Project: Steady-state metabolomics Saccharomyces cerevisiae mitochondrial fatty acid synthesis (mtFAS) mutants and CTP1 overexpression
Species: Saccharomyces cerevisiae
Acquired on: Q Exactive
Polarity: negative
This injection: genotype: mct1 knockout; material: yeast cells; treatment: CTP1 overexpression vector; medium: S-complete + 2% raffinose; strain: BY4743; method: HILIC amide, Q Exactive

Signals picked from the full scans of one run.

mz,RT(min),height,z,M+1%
114.020,11.20,2.6e7,-,-
343.019,11.20,1.3e7,-,-
133.034,11.24,3.5e7,1,18
129.020,11.26,1.3e7,-,-
132.031,11.26,8.7e8,-,-
113.036,11.29,1.1e7,-,-
389.133,11.31,1.3e7,-,-
175.036,11.33,1.9e8,1,6
158.010,11.33,1.2e7,-,-
316.117,11.39,1.4e7,-,-
242.080,11.40,5.2e7,1,8
88.041,11.51,3.6e7,-,-
132.034,11.55,1.4e7,-,-
88.041,11.57,2.1e7,-,-
154.062,11.57,2.4e8,1,7
104.036,11.59,1.2e7,-,-
347.088,11.60,1.3e7,1,12
169.986,11.61,1.1e7,-,-
267.963,11.65,1.6e7,-,-
114.937,11.66,1.5e7,1,2
142.975,11.72,2.0e7,-,-
156.991,11.72,5.5e7,1,5
96.961,11.79,1.2e8,-,-
96.960,11.79,1.5e8,-,-
179.056,11.81,4.5e7,1,7
330.870,11.81,2.3e7,-,-
233.087,11.82,4.2e7,1,12
316.854,11.82,1.2e7,-,-
263.097,11.82,6.5e7,1,13
147.068,11.82,1.9e7,1,8
96.960,11.83,2.5e8,-,-
132.031,11.86,7.7e7,1,5
115.004,11.86,1.7e7,-,-
232.893,11.86,1.6e7,-,-
88.041,11.86,1.4e7,1,4
88.041,11.86,1.2e7,-,-
96.960,11.87,5.8e8,-,-
133.015,11.87,3.5e7,1,5
175.036,11.87,1.5e7,1,5
174.938,11.88,2.4e7,-,-
482.674,11.88,1.5e7,-,-
308.795,11.89,4.7e7,-,-
96.960,11.91,9.8e8,-,-
96.961,11.93,1.0e9,-,-
96.961,11.96,1.2e9,-,-
444.718,11.96,2.5e7,-,-
310.793,11.97,1.3e7,-,-
96.960,11.97,1.2e9,-,-
270.839,11.99,1.6e7,-,-
401.130,11.99,1.5e7,1,18
341.109,12.00,1.9e7,-,-
96.961,12.00,1.3e9,-,-
439.076,12.00,4.1e7,-,-
96.960,12.01,1.3e9,-,-
387.114,12.01,1.1e7,-,-
96.961,12.03,1.3e9,-,-
98.956,12.03,5.0e7,-,-
96.961,12.05,1.4e9,-,-
96.960,12.06,1.5e9,-,-
406.762,12.08,3.2e7,-,-
542.686,12.08,1.9e7,-,-
96.961,12.10,1.6e9,1,0
96.960,12.11,1.8e9,1,0
79.957,12.14,1.5e7,-,-
96.960,12.14,1.8e9,-,-
640.653,12.15,4.2e7,-,-
642.651,12.15,2.2e7,-,-
776.577,12.15,1.5e7,-,-
506.727,12.16,2.4e7,-,-
232.883,12.17,2.8e8,-,-
504.730,12.17,6.4e7,-,-
234.880,12.17,2.4e7,-,-
96.961,12.18,2.0e9,-,-
96.960,12.19,2.1e9,-,-
368.807,12.19,4.5e7,1,3
79.957,12.19,1.7e7,-,-
97.960,12.19,1.2e7,-,-
96.960,12.21,2.5e9,1,0
97.960,12.21,1.3e7,-,-
79.957,12.23,1.8e7,-,-
96.961,12.25,2.3e9,-,-
194.928,12.26,2.2e8,-,-
97.960,12.26,1.4e7,-,-
96.961,12.27,2.2e9,1,0
79.957,12.27,1.8e7,-,-
196.923,12.28,2.0e7,-,-
96.960,12.28,2.4e9,-,-
606.075,12.28,1.9e7,1,20
176.917,12.29,1.1e7,-,-
96.960,12.30,2.2e9,1,0
444.023,12.31,4.1e7,-,-
346.056,12.31,3.5e7,1,12
96.961,12.31,2.1e9,1,0
96.961,12.33,1.8e9,1,0
352.833,12.33,1.1e7,-,-
216.909,12.34,8.7e7,-,-
420.996,12.34,2.3e7,-,-
96.961,12.36,1.0e9,-,-
128.036,12.36,3.2e7,-,-
565.048,12.37,5.9e7,1,18
